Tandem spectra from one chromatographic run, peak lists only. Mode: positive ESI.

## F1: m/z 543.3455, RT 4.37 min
86.0972 3
104.1063 30
146.9815 27
184.0747 2
341.3038 18
443.2488 3
487.2791 100
488.2813 9

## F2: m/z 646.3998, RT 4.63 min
163.0004 2
184.0725 2
199.0215 15
468.3570 3
469.3643 100
470.3673 34
471.3707 9
627.3848 3
646.3963 5

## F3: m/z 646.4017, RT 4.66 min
165.0943 2
166.0923 3
181.0127 3
184.0749 2
199.0221 16
468.3539 3
469.3641 100
470.3657 36
471.3697 6
627.3766 4
646.3963 7

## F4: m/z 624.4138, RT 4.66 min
125.9887 2
165.0901 4
289.9423 3
331.9550 5
351.9561 4
393.9712 5
413.9781 3
415.9736 3
455.9867 4
475.9950 4
477.9908 7
540.0061 17
541.0114 3
558.0181 6
622.0296 100

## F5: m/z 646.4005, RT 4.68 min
162.9930 3
165.0900 6
184.0699 9
187.0641 4
199.0208 13
200.0218 4
226.9887 2
277.9715 2
389.2031 2
418.3568 2
452.3230 2
468.3509 3
469.2703 3
469.3638 100
470.3671 39
471.2860 3
471.3704 10
627.3845 4
629.3635 2
646.3969 7

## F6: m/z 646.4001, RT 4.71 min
116.0864 2
162.9996 6
167.0956 2
181.0084 3
184.0722 5
199.0197 16
200.0290 4
288.9749 3
289.9709 2
314.0455 3
322.2860 2
327.2311 3
345.8273 2
469.3652 100
469.4621 2
470.3672 34
471.3711 6
499.8232 3
511.3659 4
567.5852 2
627.3781 4
646.3907 6

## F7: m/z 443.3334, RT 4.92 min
117.0733 5
147.1168 6
165.0086 4
165.0895 3
184.0754 8
186.1453 5
202.9569 4
259.2032 7
261.1378 5
287.1598 5
368.1970 5
441.2328 4
443.3341 100

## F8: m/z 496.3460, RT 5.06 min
86.0945 8
95.0872 6
98.9373 7
104.0873 6
104.1053 33
124.9998 12
133.0987 9
135.0077 6
140.0330 6
184.0741 100
185.0731 11
230.1590 7
258.0939 8
258.1166 7
281.1646 9
313.2733 9
313.9538 6
321.1395 6
322.3474 13
341.2469 6
453.3551 6
478.3292 7

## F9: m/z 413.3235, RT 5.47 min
181.0238 7
216.0209 7
231.1811 8
275.0540 7
303.7975 8
349.2072 6
362.2601 8
413.3220 100

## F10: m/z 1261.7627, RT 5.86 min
126.0540 6
138.0552 8
144.0633 10
168.0670 3
186.0759 36
187.0757 3
188.0818 3
204.0867 75
205.0909 13
206.0887 3
366.1387 100
367.1417 19
368.1455 4
528.1898 2
554.5138 2
555.5076 3
572.5245 8
573.5317 2

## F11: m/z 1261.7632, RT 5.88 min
126.0544 6
138.0552 6
144.0638 9
168.0648 4
186.0760 41
187.0774 3
204.0863 71
205.0913 6
206.0916 4
366.1392 100
367.1423 17
368.1444 4
554.5148 4
572.5209 8
573.5296 2

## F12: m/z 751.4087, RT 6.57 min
106.0468 7
124.9965 8
146.9575 6
146.9827 13
149.1357 7
149.8052 7
159.1324 7
184.0732 100
185.0714 9
236.2377 7
249.1890 8
278.2172 6
351.2252 7
453.0963 6
547.4765 6
664.1852 6
693.4486 9
709.3814 53
710.3785 30
711.3802 49
712.3796 30
713.3981 11

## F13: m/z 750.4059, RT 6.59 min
86.0982 6
95.0814 5
107.0870 4
146.9803 8
159.0922 4
164.0074 4
164.9098 5
183.9774 4
184.0732 100
185.0786 13
279.2579 4
292.3155 4
330.2749 4
609.5267 4
693.4374 4
694.3820 6
709.3798 37
710.3804 28
711.3749 26
712.2502 4
712.3842 11
748.5500 7

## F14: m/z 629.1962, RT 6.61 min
167.0563 18
223.0639 41
224.0656 14
225.0417 29
227.0259 15
266.2836 8
266.9986 19
268.9738 9
281.0521 12
285.0080 54
299.0602 70
300.0600 16
303.0189 28
304.0229 10
355.0677 100
356.0672 32
357.0710 23
358.0692 9
359.0250 21
361.0201 10
371.0987 11
372.1016 10

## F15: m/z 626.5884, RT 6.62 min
167.0542 29
207.0354 13
223.0632 59
225.0437 57
227.0344 13
281.0540 16
285.0074 30
286.0083 16
299.0603 84
300.0641 16
303.0222 26
341.0184 15
355.0675 100
356.0706 31
357.0647 25
359.0243 28
360.0251 13
361.0287 14
371.1041 18
429.0884 16
623.0302 33
624.0291 49

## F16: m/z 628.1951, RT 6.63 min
167.0516 14
207.0352 13
223.0642 93
225.0443 75
266.9962 20
281.0537 39
285.0107 55
286.0097 21
287.0122 13
297.2611 12
299.0624 67
301.0634 18
303.0197 27
314.2836 19
355.0698 100
356.0698 45
357.0656 21
359.0283 49
360.0300 18
361.0278 25
371.0983 20
373.0815 17

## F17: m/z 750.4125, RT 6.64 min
87.0986 7
106.0658 6
133.0872 6
146.9855 9
164.0059 10
184.0739 99
185.0760 17
235.2043 7
236.2438 7
257.2247 6
295.1584 7
313.1356 7
346.8130 7
405.3683 6
694.2953 6
709.3815 100
709.4719 7
710.2147 7
710.3803 40
711.3782 44
712.3950 31
713.3893 6

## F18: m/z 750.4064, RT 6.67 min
86.0948 6
124.9971 7
138.0535 7
142.9512 7
164.9165 6
184.0728 100
185.0781 16
199.1480 6
236.2333 7
258.0974 7
287.9872 7
359.2570 7
361.2792 10
383.1605 7
693.3438 7
695.3444 10
709.3824 96
710.3822 45
711.3820 51
712.3845 14
748.5344 7
750.4013 8

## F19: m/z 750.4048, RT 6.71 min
125.9957 6
143.0133 6
155.0196 7
165.0907 8
177.0924 6
184.0738 66
253.1848 6
255.1405 5
286.9307 7
550.2845 6
608.5443 6
693.3558 12
694.4324 6
695.3768 6
709.2298 6
709.3779 100
709.4915 5
710.3819 40
711.3806 48
712.3798 15
748.4884 6
750.4130 6

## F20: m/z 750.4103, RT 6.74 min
95.0916 9
106.0583 7
117.0885 7
124.9953 7
134.0631 11
142.9228 7
146.9804 12
175.1312 7
177.0905 9
184.0729 45
185.0745 18
236.2348 8
305.1669 7
591.3607 7
680.4605 9
693.3544 9
709.3765 100
710.0786 7
710.3820 58
711.3810 61
712.3941 28
746.5173 10

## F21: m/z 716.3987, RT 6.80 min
107.0871 5
113.0490 4
119.0847 100
120.0883 14
124.9999 8
129.0543 11
133.0617 5
135.0803 7
164.9206 12
171.0489 5
184.0764 26
199.1087 5
232.9066 4
237.0968 9
251.1044 5
271.1332 5
285.1726 11
303.1783 18
304.1800 5
417.2257 6
699.3798 4
700.3785 5

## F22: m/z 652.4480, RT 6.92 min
109.0370 4
150.1003 5
218.1540 97
219.1576 22
220.1602 6
252.2729 5
254.2478 4
258.1901 4
264.2681 4
264.8407 6
265.2720 7
266.2906 5
278.2837 5
282.3093 5
314.2802 5
435.2308 6
435.2991 100
436.2352 6
436.3011 42
437.3127 9
634.6421 5
650.4915 4

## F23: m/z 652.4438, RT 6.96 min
148.0749 7
164.9213 9
178.1211 11
180.9065 6
184.0683 5
200.1694 7
218.1528 100
219.1585 18
236.2348 7
264.2740 13
264.8365 9
268.2958 5
273.2309 8
321.2466 6
325.1739 6
396.4213 6
435.2473 6
435.2982 88
436.3027 29
437.3078 10
505.3182 6
636.4496 6

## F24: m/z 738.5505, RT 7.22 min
89.0612 13
168.1029 8
174.0254 10
182.1084 9
184.0709 16
185.0721 10
292.2947 6
313.2766 9
325.3355 12
431.2068 9
558.4963 5
664.1853 11
664.4009 9
672.4530 8
673.6567 8
674.6283 6
735.5533 9
738.5471 100

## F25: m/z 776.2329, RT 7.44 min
106.0634 14
167.0551 20
184.0740 15
223.0616 41
224.0658 15
225.0453 27
239.0930 14
281.0523 24
285.0112 34
286.0065 15
299.0605 68
300.0635 43
303.0224 20
341.0180 16
355.0691 100
356.0743 29
357.0663 32
358.0535 14
359.0252 64
371.1019 19
373.0827 23
429.0873 25

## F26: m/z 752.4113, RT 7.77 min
97.0665 14
106.0625 7
117.0887 11
133.0872 8
135.0980 10
189.0940 9
473.1383 8
610.5668 7
621.4147 6
679.4609 7
701.4236 9
709.2935 10
709.3812 100
710.3814 51
711.3771 43
712.3357 8
712.3785 18
713.3861 13
749.5328 6
749.5823 6
750.4233 9
750.7506 8

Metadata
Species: Mus musculus
Mass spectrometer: impact
Sample: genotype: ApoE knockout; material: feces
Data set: ApoE-Knockout Mice Hypoxia Antibiotics
Tags: Fecal, Mouse, Hypoxia
Repository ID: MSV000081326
